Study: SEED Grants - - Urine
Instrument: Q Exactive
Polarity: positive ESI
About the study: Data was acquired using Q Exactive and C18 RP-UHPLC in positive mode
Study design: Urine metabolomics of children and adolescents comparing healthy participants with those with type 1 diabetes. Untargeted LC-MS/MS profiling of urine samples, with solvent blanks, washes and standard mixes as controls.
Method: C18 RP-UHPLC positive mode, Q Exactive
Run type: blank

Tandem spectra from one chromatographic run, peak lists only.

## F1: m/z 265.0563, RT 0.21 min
61.0400|19 84.9597|15 116.9973|8 130.0499|7 135.0077|7 144.9920|33 163.0027|100 177.9672|9 181.0131|13 205.0244|13

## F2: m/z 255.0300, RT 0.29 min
98.9865|23 116.9971|33 135.0077|28 152.9738|67 159.0190|45 170.9844|47 177.0295|100 194.9957|44 195.0397|11 213.0061|20

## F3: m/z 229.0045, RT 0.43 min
115.9822|5 141.9590|6 151.0392|4 157.9924|6 158.9881|100 168.9722|7 182.9990|7 184.9650|9 186.9827|15 201.0097|61

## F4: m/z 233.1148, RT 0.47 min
61.0401|100 83.0216|26 128.0063|7 150.9355|33 155.0704|7 159.1562|7 168.9460|59 188.0004|12 191.9820|10 206.0106|24

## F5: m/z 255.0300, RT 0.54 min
98.9865|28 116.9972|31 134.9633|13 135.0076|28 152.9739|67 159.0190|48 170.9844|43 177.0296|100 194.9956|42 213.0061|21

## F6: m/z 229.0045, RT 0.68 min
141.9590|5 142.9431|6 147.1168|5 157.9922|6 158.9881|100 168.9725|8 182.9991|9 184.9651|7 186.9828|19 201.0097|56

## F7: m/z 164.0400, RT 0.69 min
84.9598|100 98.9866|16 100.0756|10 102.9703|27 116.9971|28 120.9808|15 135.0076|41 139.9821|17 141.0250|93 164.0414|32

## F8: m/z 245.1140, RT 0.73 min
61.0400|18 84.9597|21 116.9969|11 135.0077|7 144.9918|33 163.0025|100 181.0136|11 185.9491|10 203.9151|13 205.0245|8

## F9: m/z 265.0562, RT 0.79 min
61.0400|14 84.9597|17 98.9863|6 116.9971|7 130.0500|6 144.9920|34 163.0025|100 177.9669|6 181.0131|14 205.0244|14

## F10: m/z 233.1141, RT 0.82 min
61.0400|100 83.0217|11 133.1006|8 145.9773|7 150.9352|7 155.0695|7 168.9460|40 187.9996|24 189.1262|6 206.0110|9

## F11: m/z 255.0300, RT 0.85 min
98.9865|28 116.9970|36 134.9630|13 135.0076|30 152.9738|65 159.0190|49 170.9844|48 177.0295|100 194.9955|41 213.0061|20

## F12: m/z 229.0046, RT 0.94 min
115.9820|4 141.9593|6 151.0389|4 157.9918|6 158.9879|100 168.9720|9 182.9992|7 184.9652|8 186.9827|18 201.0097|58

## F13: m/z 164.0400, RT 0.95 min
84.9598|100 98.9866|17 100.0758|14 102.9702|26 116.9971|30 120.9808|18 135.0076|49 139.9821|17 141.0249|90 164.0413|39

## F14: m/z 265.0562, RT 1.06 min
61.0400|12 84.9597|14 98.9865|5 116.9970|8 130.0497|6 135.0076|7 144.9919|32 163.0025|100 181.0129|13 205.0243|13

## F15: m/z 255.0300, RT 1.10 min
98.9865|30 116.9970|28 134.9630|13 135.0076|26 152.9737|64 159.0190|47 170.9844|45 177.0295|100 194.9955|43 213.0060|20

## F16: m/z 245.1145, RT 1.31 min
61.0401|15 84.9598|18 98.9864|10 116.9969|9 135.0075|10 144.9920|30 163.0026|100 181.0130|12 185.9492|7 203.9155|10

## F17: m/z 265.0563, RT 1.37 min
61.0401|13 84.9598|16 98.9865|6 116.9972|6 130.0499|5 135.0078|7 144.9921|32 163.0027|100 181.0134|13 205.0245|14

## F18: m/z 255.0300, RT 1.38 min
98.9865|29 116.9971|32 134.9630|14 135.0077|29 152.9739|70 159.0191|47 170.9844|52 177.0296|100 194.9957|40 213.0063|18

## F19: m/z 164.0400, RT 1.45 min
84.9598|100 98.9866|16 100.0756|15 102.9703|26 116.9972|33 120.9809|13 135.0077|51 139.9821|17 141.0251|92 164.0415|31

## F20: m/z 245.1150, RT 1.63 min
61.0400|19 84.9597|23 98.9865|8 116.9971|9 135.0076|7 144.9919|32 163.0026|100 181.0127|12 203.9150|10 205.0243|8

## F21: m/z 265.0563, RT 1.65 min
61.0400|10 84.9597|16 98.9865|6 116.9971|7 130.0497|11 135.0076|7 144.9920|34 163.0025|100 181.0132|13 205.0243|14

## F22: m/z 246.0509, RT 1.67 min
61.0401|7 84.9598|20 98.9866|8 102.9702|6 116.9969|8 135.0077|9 144.9919|28 163.0026|100 181.0130|12 185.9487|5

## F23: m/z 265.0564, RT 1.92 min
61.0400|18 84.9598|16 98.9866|6 116.9972|9 130.0498|18 135.0077|9 144.9920|37 163.0026|100 181.0130|14 205.0247|14

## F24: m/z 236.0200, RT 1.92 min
83.0217|13 98.9865|36 116.9971|47 134.9634|12 135.0076|40 152.9738|87 159.0191|38 170.9841|59 177.0294|100 194.9961|18

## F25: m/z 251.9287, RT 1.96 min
80.9477|9 83.0217|24 137.9222|6 150.9355|20 168.9460|56 193.0004|9 210.9683|11 211.1079|100 219.8752|11 242.8907|6

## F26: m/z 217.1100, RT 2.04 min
72.0808|8 74.9311|21 89.9636|25 98.9866|27 116.9970|57 132.9692|9 135.0078|65 149.9958|25 152.9737|100 170.9845|78

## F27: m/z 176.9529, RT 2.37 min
94.8995|13 117.0695|4 118.9673|5 130.0652|68 131.0683|12 135.9262|23 149.0233|58 153.9368|100 154.0493|5 171.9471|19

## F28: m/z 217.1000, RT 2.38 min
89.9636|13 133.9290|11 135.9262|40 149.9961|9 151.9397|32 152.9743|13 153.9367|100 171.9476|12 176.9529|8 194.9943|5

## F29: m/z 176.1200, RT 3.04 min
82.0529|7 95.0603|7 134.0715|6 135.0791|27 135.0906|6 136.0483|52 136.0877|5 155.0322|4 161.8431|5 176.1183|100

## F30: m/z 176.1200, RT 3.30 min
75.9251|4 134.0713|7 135.0785|20 136.0481|100 176.1183|98
